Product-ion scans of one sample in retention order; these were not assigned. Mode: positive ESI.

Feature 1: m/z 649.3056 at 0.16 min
ms2 <- data.frame(moz = c(111.0453, 127.0766, 155.0723, 156.0752, 158.8728, 173.0832, 217.1068, 260.8878, 367.8810, 433.2130, 649.3149),
  h = c(75, 66, 999, 68, 54, 389, 409, 62, 65, 91, 262))

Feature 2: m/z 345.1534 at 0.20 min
ms2 <- data.frame(moz = c(84.9612, 111.0450, 155.0725, 156.0746, 173.0826, 217.1088, 322.8671, 345.1521),
  h = c(51, 74, 299, 48, 194, 106, 184, 999))

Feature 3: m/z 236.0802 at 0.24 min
ms2 <- data.frame(moz = c(83.0505, 89.0609, 90.9778, 111.0453, 155.0701, 163.0283, 169.9328, 173.0809, 181.0400, 183.9121, 193.0999, 201.9227, 203.9415, 213.9224, 214.0868, 214.9258, 219.9369, 229.0765, 231.9335),
  h = c(24, 43, 23, 49, 183, 80, 332, 94, 25, 167, 48, 193, 197, 999, 40, 88, 75, 22, 154))

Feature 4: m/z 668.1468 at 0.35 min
ms2 <- data.frame(moz = c(85.0289, 112.0508, 112.8961, 145.0515, 149.0708, 163.9802, 166.0999, 180.9039, 185.9597, 201.9334, 212.8552, 381.0829, 407.1025, 423.0815, 527.1577, 528.1591, 530.1133, 543.0560, 543.1319, 544.1349, 545.1345, 668.1390),
  h = c(62, 44, 44, 46, 47, 36, 44, 47, 135, 300, 57, 35, 43, 43, 292, 74, 45, 40, 999, 256, 93, 54))

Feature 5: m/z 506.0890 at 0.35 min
ms2 <- data.frame(moz = c(85.0290, 120.9664, 127.0391, 145.0497, 149.0710, 163.9778, 164.0105, 166.0976, 181.9792, 199.9930, 201.9335, 223.9933, 224.0200, 272.0653, 326.0215, 365.1051, 366.1085, 368.0596, 381.0790, 382.0822, 386.0500, 506.0855),
  h = c(203, 101, 98, 76, 104, 508, 109, 112, 78, 130, 81, 122, 100, 84, 81, 999, 183, 101, 645, 120, 261, 95))

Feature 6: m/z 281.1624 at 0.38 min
ms2 <- data.frame(moz = c(114.0916, 115.0950, 142.0264, 158.1175, 219.0763, 245.1858, 246.1891),
  h = c(458, 29, 60, 127, 20, 999, 140))

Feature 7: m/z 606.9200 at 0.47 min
ms2 <- data.frame(moz = c(97.0288, 135.0556, 136.0618, 137.0660, 138.0548, 152.0567, 164.0567, 178.0751, 186.0784, 204.0899, 231.0789, 312.0546, 329.8448, 330.8462, 347.8564, 348.8637, 407.8561, 446.8916, 464.8936, 475.8936, 560.9144, 578.9266),
  h = c(56, 23, 999, 64, 38, 52, 130, 25, 22, 36, 35, 25, 23, 50, 26, 28, 26, 24, 55, 25, 123, 39))

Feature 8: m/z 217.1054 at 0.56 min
ms2 <- data.frame(moz = c(83.0497, 85.0289, 85.0654, 87.0445, 89.0238, 89.0602, 101.0601, 111.0443, 112.0475, 113.0597, 114.0915, 127.0754, 129.0547, 155.0702, 156.0737, 172.9523, 173.0808, 174.0842, 199.0965, 200.0430, 217.1048),
  h = c(30, 17, 7, 5, 6, 22, 29, 116, 9, 5, 10, 12, 48, 209, 22, 7, 176, 18, 18, 12, 999))

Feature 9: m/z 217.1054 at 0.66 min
ms2 <- data.frame(moz = c(83.0497, 83.0860, 85.0289, 85.0653, 87.0446, 89.0238, 89.0602, 101.0601, 111.0443, 112.0478, 113.0598, 114.0913, 127.0756, 129.0547, 155.0702, 156.0738, 173.0809, 174.0844, 194.9436, 199.0968, 200.0433, 217.1054),
  h = c(88, 16, 19, 14, 16, 16, 52, 75, 301, 24, 11, 13, 30, 130, 548, 57, 454, 47, 19, 55, 24, 999))

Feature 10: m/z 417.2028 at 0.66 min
ms2 <- data.frame(moz = c(111.0457, 149.0732, 155.0722, 173.0807, 175.0890, 192.0767, 193.0827, 193.0998, 209.1066, 210.1075, 210.1271, 217.1105),
  h = c(82, 65, 170, 120, 22, 999, 123, 71, 604, 56, 170, 93))

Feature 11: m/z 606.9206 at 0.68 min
ms2 <- data.frame(moz = c(135.0557, 136.0618, 137.0671, 164.0567, 231.0781, 330.8518, 348.8622, 464.8981, 475.8935, 560.9135, 578.9327),
  h = c(24, 999, 60, 125, 35, 59, 22, 43, 23, 111, 44))

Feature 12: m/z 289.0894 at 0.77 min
ms2 <- data.frame(moz = c(97.0294, 114.0916, 124.0771, 136.0636, 148.0639, 149.0712, 155.0717, 158.1175, 159.1229, 161.0946, 164.0579, 177.0643, 178.0744, 187.0603, 192.0791, 203.0251, 206.0695, 231.0877, 245.0665, 267.8861, 268.8946, 285.9009),
  h = c(55, 485, 70, 999, 200, 59, 53, 982, 163, 44, 72, 361, 208, 182, 58, 59, 56, 52, 67, 71, 209, 50))

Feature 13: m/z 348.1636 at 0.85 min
ms2 <- data.frame(moz = c(136.0635, 140.0681, 141.0718, 141.1154, 155.0713),
  h = c(256, 999, 62, 70, 24))

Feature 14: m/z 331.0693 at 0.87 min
ms2 <- data.frame(moz = c(123.0563, 123.0934, 136.0635, 149.0613, 159.0348, 185.0148, 203.0224, 204.0294, 221.0330, 222.0381, 228.0807, 314.1652, 331.0693),
  h = c(24, 86, 102, 22, 84, 217, 999, 81, 574, 25, 54, 21, 255))

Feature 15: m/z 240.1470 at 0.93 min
ms2 <- data.frame(moz = c(87.0454, 89.0602, 90.0645, 103.0404, 107.0717, 133.0859, 134.0911, 138.9859, 151.0964, 154.9789, 156.9946, 172.9896, 175.0051, 177.1148, 194.9463, 195.1228, 198.0211, 205.1102, 217.9623, 218.9948, 223.1206, 237.0054),
  h = c(35, 999, 119, 43, 47, 393, 79, 73, 46, 136, 250, 109, 329, 42, 39, 260, 262, 90, 35, 225, 54, 71))

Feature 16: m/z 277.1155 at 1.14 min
ms2 <- data.frame(moz = c(85.0296, 87.0452, 88.0762, 114.0565, 128.0718, 129.0552, 149.0234, 155.0726, 173.0809, 192.0766, 213.9244, 215.9617, 217.1079, 250.0527, 254.9147, 261.1371, 272.9232, 277.1155),
  h = c(15, 19, 593, 14, 13, 18, 141, 70, 104, 102, 17, 12, 13, 18, 53, 69, 19, 999))

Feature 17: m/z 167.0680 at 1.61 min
ms2 <- data.frame(moz = c(84.9603, 102.9706, 109.0653, 116.9664, 120.9806, 123.0918, 124.0755, 126.0914, 127.0754, 127.0948, 139.9821, 144.9608, 149.0709, 167.0680),
  h = c(186, 48, 21, 132, 25, 39, 23, 999, 114, 29, 109, 31, 53, 261))

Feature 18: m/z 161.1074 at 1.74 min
ms2 <- data.frame(moz = c(80.9456, 84.9602, 98.9559, 106.0655, 114.9711, 115.9701, 116.9663, 118.0500, 133.0760, 137.9868, 138.9858, 139.9821, 146.0838, 161.1073),
  h = c(42, 6, 14, 7, 20, 20, 150, 8, 7, 29, 40, 316, 29, 999))

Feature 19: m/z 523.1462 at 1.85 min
ms2 <- data.frame(moz = c(116.9634, 134.9741, 160.9893, 173.9974, 179.0000, 271.0260, 272.0298, 273.0641, 288.0286, 289.0363, 290.0391, 291.0371, 306.0391, 307.0449),
  h = c(27, 21, 29, 26, 259, 155, 24, 48, 258, 999, 160, 69, 58, 38))

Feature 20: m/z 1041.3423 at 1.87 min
ms2 <- data.frame(moz = c(151.0357, 185.0116, 279.0809, 295.0516, 313.0568, 335.0386, 336.0470, 423.0943, 424.0990, 445.0745, 463.0858, 464.0984, 467.0572, 485.0763, 529.1615, 551.1381, 552.1402, 573.1199, 574.1229, 701.1669, 702.1730, 807.2296),
  h = c(101, 31, 341, 371, 413, 665, 35, 349, 53, 222, 725, 93, 220, 68, 57, 756, 173, 797, 227, 999, 263, 137))

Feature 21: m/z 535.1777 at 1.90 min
ms2 <- data.frame(moz = c(151.0341, 173.0185, 257.1037, 279.0388, 279.0530, 279.0811, 280.0845, 301.0311, 301.1264, 407.0773, 535.1806),
  h = c(181, 63, 20, 36, 54, 999, 128, 38, 65, 31, 66))

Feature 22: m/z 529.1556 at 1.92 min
ms2 <- data.frame(moz = c(136.0629, 185.0096, 186.9965, 225.0078, 243.0181, 257.1034, 273.0690, 279.0231, 293.0371, 294.0403, 295.0526, 296.0573, 297.0361, 313.0234, 313.0566, 314.0604, 401.1158, 423.0979, 529.1562),
  h = c(29, 219, 63, 95, 21, 76, 21, 20, 55, 57, 999, 115, 259, 37, 767, 90, 29, 22, 478))

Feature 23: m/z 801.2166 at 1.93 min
ms2 <- data.frame(moz = c(84.0821, 98.0615, 115.0879, 151.0341, 155.0830, 157.0982, 173.0208, 179.0025, 235.0577, 271.0289, 273.0672, 279.0812, 280.0851, 289.0364, 311.0239, 438.0630, 439.0696, 566.1020, 567.1089, 568.1108, 569.1169),
  h = c(21, 21, 22, 149, 31, 25, 57, 26, 22, 28, 21, 999, 115, 141, 26, 77, 53, 262, 513, 169, 23))

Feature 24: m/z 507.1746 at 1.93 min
ms2 <- data.frame(moz = c(145.0169, 163.0276, 181.0380, 255.0537, 273.0641, 274.0673, 291.0747, 292.0781, 507.1738),
  h = c(33, 219, 49, 21, 999, 131, 379, 51, 26))

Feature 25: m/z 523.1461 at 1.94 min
ms2 <- data.frame(moz = c(116.9634, 160.9892, 173.9975, 179.0000, 271.0260, 272.0288, 273.0641, 288.0285, 289.0363, 290.0392, 291.0379, 306.0391, 307.0447),
  h = c(24, 30, 23, 239, 148, 22, 34, 260, 999, 158, 66, 58, 34))

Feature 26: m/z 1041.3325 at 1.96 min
ms2 <- data.frame(moz = c(151.0354, 279.0809, 295.0461, 313.0566, 335.0387, 336.0482, 359.0441, 423.0930, 424.1003, 445.0735, 463.0858, 464.0884, 467.0569, 485.0698, 529.1650, 551.1388, 552.1403, 573.1202, 574.1250, 701.1662, 702.1694, 807.2457),
  h = c(85, 349, 371, 471, 857, 46, 45, 491, 47, 210, 957, 160, 205, 173, 91, 797, 209, 988, 271, 999, 290, 128))

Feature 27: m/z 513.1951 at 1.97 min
ms2 <- data.frame(moz = c(151.0341, 173.0184, 173.0806, 253.0544, 257.0499, 257.0989, 259.0752, 279.0811, 280.0845, 385.0969),
  h = c(192, 55, 24, 23, 110, 135, 44, 999, 128, 25))

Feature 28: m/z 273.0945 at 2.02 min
ms2 <- data.frame(moz = c(100.9913, 119.0018, 126.0916, 137.0139, 145.0192, 155.0712, 163.0276, 164.0336, 181.0409, 201.0731, 214.0619, 231.0887, 255.0547, 256.1440, 257.0687),
  h = c(107, 223, 78, 118, 101, 28, 999, 59, 277, 71, 47, 30, 56, 74, 42))

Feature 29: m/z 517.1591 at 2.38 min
ms2 <- data.frame(moz = c(229.0382, 273.0643, 301.0590, 302.0623, 319.0695, 320.0729),
  h = c(22, 36, 999, 148, 341, 47))

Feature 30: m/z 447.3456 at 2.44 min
ms2 <- data.frame(moz = c(89.0605, 100.1134, 103.0769, 111.0450, 123.0936, 133.0878, 147.1035, 149.0242, 149.0727, 151.0886, 155.0715, 163.0294, 167.1201, 182.1903, 183.1952, 193.1002, 229.0411, 273.0691, 301.0590, 302.0683, 319.0694, 429.8835),
  h = c(34, 22, 32, 31, 37, 26, 21, 33, 99, 93, 45, 34, 28, 609, 63, 84, 35, 70, 999, 41, 391, 21))

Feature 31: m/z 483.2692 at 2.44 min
ms2 <- data.frame(moz = c(83.0861, 121.0761, 123.0917, 149.0709, 167.0814, 168.0849, 193.0969, 249.1594, 250.1627),
  h = c(200, 27, 23, 134, 999, 96, 30, 114, 21))

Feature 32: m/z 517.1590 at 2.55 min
ms2 <- data.frame(moz = c(273.0640, 301.0591, 302.0625, 319.0697, 320.0730),
  h = c(32, 999, 135, 348, 47))

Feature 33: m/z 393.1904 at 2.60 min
ms2 <- data.frame(moz = c(149.0234, 150.0266, 151.0301, 213.1095, 236.0842, 257.1104, 257.1358, 258.1394, 375.1807, 376.1905, 393.1913),
  h = c(58, 35, 7, 22, 7, 6, 111, 17, 16, 5, 999))

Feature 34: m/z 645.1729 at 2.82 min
ms2 <- data.frame(moz = c(84.9601, 100.9913, 119.0018, 137.0123, 145.0171, 163.0277, 164.0311, 181.0383, 191.0226, 192.0259, 209.0332, 365.0654, 366.0687, 383.0760, 384.0789),
  h = c(27, 25, 63, 22, 67, 606, 26, 176, 911, 57, 167, 999, 175, 187, 35))

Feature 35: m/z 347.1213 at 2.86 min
ms2 <- data.frame(moz = c(88.0764, 89.0603, 133.0877, 136.0619, 175.0452, 188.0799, 232.0690, 347.1213),
  h = c(9, 17, 8, 9, 15, 9, 15, 999))

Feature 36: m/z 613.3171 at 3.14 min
ms2 <- data.frame(moz = c(613.3190),
  h = c(999))

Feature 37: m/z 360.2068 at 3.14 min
ms2 <- data.frame(moz = c(317.1566, 318.1601, 319.1617, 360.2069),
  h = c(230, 91, 18, 999))

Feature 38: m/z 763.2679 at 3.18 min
ms2 <- data.frame(moz = c(163.0276, 181.0382, 273.0642, 274.0676, 291.0747, 292.0782, 401.1116, 402.1149),
  h = c(90, 23, 726, 85, 286, 33, 999, 192))

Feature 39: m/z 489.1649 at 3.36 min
ms2 <- data.frame(moz = c(103.0756, 145.0168, 163.0277, 181.0382, 207.0539, 251.0800, 252.0834, 255.0537, 273.0642, 274.0675, 291.0748, 317.0905, 361.1167, 362.1199, 489.1647),
  h = c(24, 52, 266, 65, 49, 999, 105, 77, 372, 48, 101, 55, 399, 78, 997))

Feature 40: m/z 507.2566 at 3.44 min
ms2 <- data.frame(moz = c(123.0918, 507.2564),
  h = c(10, 999))

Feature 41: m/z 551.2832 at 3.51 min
ms2 <- data.frame(moz = c(273.0648, 551.2827),
  h = c(7, 999))

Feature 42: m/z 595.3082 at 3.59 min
ms2 <- data.frame(moz = c(123.0917, 595.3089),
  h = c(9, 999))

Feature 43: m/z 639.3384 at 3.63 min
ms2 <- data.frame(moz = c(331.1258, 639.3354),
  h = c(25, 999))

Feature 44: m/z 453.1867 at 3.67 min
ms2 <- data.frame(moz = c(83.0497, 89.0602, 111.0443, 129.0547, 155.0702, 156.0736, 173.0808, 174.0840, 175.0501, 175.0861, 193.0970, 199.0965, 217.1069, 218.1103, 219.0763, 220.0795, 237.0868, 261.1330, 263.1026, 281.1130, 435.1744, 453.1860),
  h = c(61, 51, 170, 51, 745, 81, 406, 41, 97, 39, 38, 38, 332, 51, 999, 144, 139, 240, 43, 67, 37, 78))

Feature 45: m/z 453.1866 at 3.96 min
ms2 <- data.frame(moz = c(83.0497, 89.0601, 111.0443, 129.0547, 155.0702, 156.0736, 173.0808, 174.0842, 175.0501, 193.0970, 217.1069, 218.1103, 219.0762, 220.0795, 237.0867, 261.1330, 262.1365, 263.1023, 281.1129, 325.1392, 435.1754, 453.1859),
  h = c(47, 27, 134, 29, 519, 53, 317, 32, 72, 28, 276, 33, 999, 140, 118, 195, 31, 37, 67, 38, 43, 75))

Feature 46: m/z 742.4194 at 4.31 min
ms2 <- data.frame(moz = c(83.0497, 89.0602, 109.0650, 111.0443, 127.0753, 129.0547, 133.0859, 137.0597, 155.0702, 156.0736, 173.0807, 174.0841, 181.0858, 199.0964, 217.1069, 218.1102, 261.1331, 389.1804, 433.2065, 477.2328, 697.3623, 742.4218),
  h = c(76, 246, 36, 173, 47, 59, 103, 80, 999, 159, 346, 56, 35, 55, 253, 48, 113, 88, 67, 46, 35, 82))

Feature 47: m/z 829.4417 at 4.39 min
ms2 <- data.frame(moz = c(83.0497, 87.0446, 89.0602, 101.0601, 109.0651, 111.0443, 127.0754, 129.0547, 133.0859, 137.0596, 155.0702, 156.0736, 173.0808, 174.0842, 181.0858, 199.0964, 217.1069, 261.1331, 305.1588, 389.1803, 433.2063, 477.2326),
  h = c(64, 44, 292, 30, 42, 181, 48, 55, 143, 84, 999, 80, 371, 33, 46, 62, 256, 131, 33, 78, 64, 41))

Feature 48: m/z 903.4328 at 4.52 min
ms2 <- data.frame(moz = c(83.0497, 111.0443, 129.0547, 149.0709, 155.0702, 156.0735, 173.0808, 175.0503, 175.0868, 193.0971, 213.1020, 217.1069, 231.1126, 259.1075, 260.1107, 261.1332, 303.1336, 365.1703, 389.1802, 433.2066, 434.2095, 649.3064),
  h = c(62, 195, 54, 171, 999, 87, 298, 51, 52, 237, 88, 370, 73, 336, 49, 104, 54, 168, 50, 185, 44, 77))

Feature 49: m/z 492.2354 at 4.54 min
ms2 <- data.frame(moz = c(83.0497, 89.0602, 101.0601, 103.0757, 111.0443, 127.0755, 129.0548, 155.0702, 156.0736, 173.0808, 174.0841, 199.0965, 217.1069, 218.1101, 261.1331, 280.1063, 345.1544, 389.1804, 433.2065, 434.2095, 477.2328, 478.2356),
  h = c(60, 77, 33, 37, 173, 41, 63, 999, 67, 412, 31, 43, 354, 29, 195, 50, 37, 185, 183, 41, 168, 36))

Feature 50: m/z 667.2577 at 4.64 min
ms2 <- data.frame(moz = c(83.0497, 89.0601, 103.0757, 111.0443, 129.0547, 155.0701, 173.0808, 217.1068, 219.0761, 225.0427, 237.0870, 261.1331, 263.1025, 281.1128, 325.1391, 389.1804, 433.2070, 435.1755, 477.2314, 493.2142, 519.1894, 667.2579),
  h = c(16, 32, 41, 52, 16, 277, 111, 139, 156, 41, 17, 35, 17, 20, 13, 54, 38, 14, 17, 24, 17, 999))

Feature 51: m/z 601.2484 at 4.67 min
ms2 <- data.frame(moz = c(89.0601, 103.0755, 111.0442, 149.0708, 155.0701, 156.0737, 173.0808, 175.0500, 175.0865, 193.0970, 194.1004, 217.1068, 219.0761, 220.0794, 237.0862, 259.1074, 261.1328, 303.1334, 321.1440, 365.1700, 435.1750, 601.2466),
  h = c(69, 78, 196, 394, 999, 88, 296, 79, 155, 622, 73, 268, 917, 124, 74, 143, 228, 91, 189, 128, 177, 75))

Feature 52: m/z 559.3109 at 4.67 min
ms2 <- data.frame(moz = c(83.0860, 89.0601, 103.0756, 111.0443, 123.0917, 149.0708, 155.0701, 167.0813, 168.0850, 173.0805, 217.1068, 249.1597, 297.1342, 315.1445, 359.1344, 360.1375, 441.2128, 442.2157),
  h = c(67, 29, 27, 28, 160, 183, 75, 999, 88, 38, 40, 21, 26, 51, 405, 98, 80, 25))

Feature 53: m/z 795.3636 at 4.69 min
ms2 <- data.frame(moz = c(83.0497, 101.0600, 111.0443, 127.0754, 129.0547, 155.0701, 156.0736, 173.0808, 174.0841, 193.0971, 199.0964, 217.1069, 218.1100, 259.1074, 261.1329, 345.1540, 389.1801, 390.1830, 433.2064, 434.2099, 605.2801, 649.3057),
  h = c(57, 37, 196, 30, 59, 999, 75, 560, 50, 39, 37, 417, 43, 88, 47, 39, 126, 30, 201, 49, 27, 42))

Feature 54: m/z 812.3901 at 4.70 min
ms2 <- data.frame(moz = c(83.0496, 101.0601, 111.0443, 129.0547, 155.0701, 156.0735, 173.0807, 174.0841, 199.0963, 217.1068, 218.1102, 259.1074, 261.1332, 345.1537, 389.1801, 390.1837, 433.2064, 434.2094, 561.2532, 605.2790, 649.3058, 797.3685),
  h = c(51, 33, 202, 60, 999, 73, 646, 55, 40, 534, 57, 104, 55, 62, 177, 35, 300, 71, 45, 44, 69, 90))

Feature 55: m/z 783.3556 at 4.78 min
ms2 <- data.frame(moz = c(83.0497, 99.0444, 111.0443, 129.0546, 149.0709, 155.0701, 156.0735, 173.0807, 175.0500, 185.0808, 193.0971, 213.1019, 215.1180, 217.1068, 229.1065, 231.1164, 259.1075, 365.1703, 401.1800, 402.1836, 617.2795, 783.3519),
  h = c(104, 101, 498, 187, 236, 999, 84, 573, 71, 214, 243, 103, 70, 430, 100, 93, 399, 213, 360, 80, 150, 96))

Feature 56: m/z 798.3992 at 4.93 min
ms2 <- data.frame(moz = c(83.0497, 89.0602, 111.0443, 127.0754, 129.0547, 149.0708, 155.0701, 156.0735, 173.0807, 193.0972, 199.0964, 217.1068, 218.1103, 231.1126, 259.1075, 260.1106, 261.1335, 303.1336, 389.1802, 433.2066, 781.3842, 782.3868),
  h = c(68, 55, 178, 43, 54, 44, 999, 112, 326, 65, 34, 256, 33, 63, 193, 52, 61, 52, 48, 61, 69, 34))

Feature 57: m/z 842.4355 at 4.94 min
ms2 <- data.frame(moz = c(83.0497, 89.0602, 101.0601, 111.0443, 127.0754, 129.0546, 133.0859, 137.0596, 155.0701, 156.0735, 173.0807, 174.0840, 199.0963, 217.1068, 218.1101, 261.1330, 389.1800, 433.2065, 605.2808, 693.3313, 825.4097, 826.4139),
  h = c(66, 98, 29, 177, 43, 44, 43, 52, 999, 91, 358, 31, 45, 266, 36, 80, 61, 61, 27, 29, 66, 40))

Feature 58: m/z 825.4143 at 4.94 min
ms2 <- data.frame(moz = c(83.0496, 89.0601, 101.0600, 109.0649, 111.0442, 113.0598, 127.0753, 129.0546, 133.0858, 137.0596, 155.0701, 156.0735, 173.0807, 174.0839, 181.0855, 199.0962, 217.1067, 218.1102, 261.1328, 389.1800, 433.2063),
  h = c(76, 98, 30, 25, 169, 22, 51, 53, 37, 46, 999, 89, 332, 30, 20, 37, 256, 29, 67, 51, 50))

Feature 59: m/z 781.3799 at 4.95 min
ms2 <- data.frame(moz = c(83.0497, 89.0602, 101.0600, 111.0443, 113.0599, 127.0754, 129.0546, 133.0859, 137.0596, 155.0701, 156.0735, 173.0807, 174.0842, 199.0964, 217.1068, 218.1102, 261.1328, 389.1801, 433.2067),
  h = c(77, 75, 28, 169, 26, 50, 56, 29, 39, 999, 92, 322, 28, 36, 261, 31, 61, 45, 44))

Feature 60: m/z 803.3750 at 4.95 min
ms2 <- data.frame(moz = c(111.0457, 155.0701, 173.0835, 200.2371, 217.1103, 219.0798, 803.3658),
  h = c(7, 31, 7, 119, 7, 5, 999))

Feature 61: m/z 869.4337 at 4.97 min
ms2 <- data.frame(moz = c(83.0497, 89.0602, 101.0600, 109.0650, 111.0442, 113.0598, 127.0754, 129.0546, 133.0859, 137.0596, 155.0701, 156.0735, 173.0807, 174.0841, 181.0857, 199.0963, 217.1068, 218.1103, 261.1329, 389.1802, 433.2064),
  h = c(85, 124, 28, 26, 177, 25, 51, 44, 46, 57, 999, 87, 328, 28, 23, 44, 244, 30, 70, 53, 47))

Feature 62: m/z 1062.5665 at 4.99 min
ms2 <- data.frame(moz = c(83.0496, 87.0445, 89.0601, 101.0600, 109.0650, 111.0442, 127.0753, 129.0546, 133.0858, 137.0596, 155.0701, 156.0734, 173.0807, 174.0841, 181.0856, 199.0963, 217.1068, 218.1101, 261.1328, 389.1800, 433.2062, 477.2326),
  h = c(67, 33, 187, 26, 43, 163, 46, 54, 92, 88, 999, 78, 353, 32, 50, 67, 247, 25, 109, 49, 53, 27))

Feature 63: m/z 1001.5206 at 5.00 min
ms2 <- data.frame(moz = c(83.0497, 89.0602, 101.0600, 109.0650, 111.0443, 113.0599, 127.0755, 129.0546, 133.0859, 137.0597, 155.0701, 156.0736, 173.0807, 174.0842, 181.0858, 199.0964, 217.1068, 218.1104, 261.1330, 352.1162, 389.1802, 433.2070),
  h = c(81, 184, 26, 31, 154, 28, 48, 56, 93, 76, 999, 80, 331, 26, 37, 62, 260, 29, 104, 39, 61, 65))

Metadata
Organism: Homo sapiens
MS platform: Q Exactive
Preparation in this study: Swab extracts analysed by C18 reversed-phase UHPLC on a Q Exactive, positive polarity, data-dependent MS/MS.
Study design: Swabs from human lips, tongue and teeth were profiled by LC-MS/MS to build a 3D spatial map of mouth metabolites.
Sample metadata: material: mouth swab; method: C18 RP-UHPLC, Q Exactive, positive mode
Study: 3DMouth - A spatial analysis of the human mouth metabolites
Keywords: Human, Swab, Mouth, Teeth
